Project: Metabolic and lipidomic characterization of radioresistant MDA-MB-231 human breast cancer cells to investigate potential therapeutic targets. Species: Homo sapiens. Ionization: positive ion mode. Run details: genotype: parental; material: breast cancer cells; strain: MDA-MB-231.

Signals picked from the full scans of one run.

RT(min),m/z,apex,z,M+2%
1.15,895.1,3.2e4,-,-
1.15,718.3,3.0e4,-,-
1.15,789.9,2.9e4,-,-
1.15,772.6,2.2e4,-,-
1.15,608.0,1.7e4,-,-
1.15,685.9,1.7e4,-,-
1.15,817.7,1.7e4,-,-
1.15,720.7,3.6e4,-,-
1.15,641.9,2.9e4,-,-
1.15,1035.9,2.8e4,-,-
1.15,627.2,2.6e4,-,-
1.15,842.1,1.7e4,-,-
1.15,732.1,3.4e4,-,-
1.15,733.3,3.1e4,-,-
1.15,748.4,2.7e4,-,-
1.15,671.0,1.8e4,-,-
1.15,679.9,1.8e4,1,-
1.15,841.1,1.8e4,-,-
1.15,535.1,1.8e4,-,-
1.15,1045.1,1.8e4,-,-
1.15,823.3,1.8e4,-,-
1.16,768.5,2.6e4,-,-
1.16,796.7,2.4e4,-,-
1.16,832.8,2.3e4,-,-
1.16,1060.8,2.1e4,-,-
1.16,1033.0,2.0e4,-,-
1.16,821.8,1.9e4,-,-
1.16,1071.5,1.7e4,-,-
1.16,1072.1,1.7e4,-,-
1.16,1035.9,2.8e4,-,-
1.16,610.3,2.7e4,-,-
1.16,585.4,2.4e4,-,-
1.16,757.8,2.1e4,-,-
1.16,756.5,1.9e4,-,-
1.16,834.8,1.8e4,-,-
1.16,522.1,1.7e4,-,-
1.16,754.6,1.7e4,-,-
1.16,576.6,2.8e4,-,-
1.16,746.1,2.5e4,-,-
1.16,797.7,2.2e4,-,-
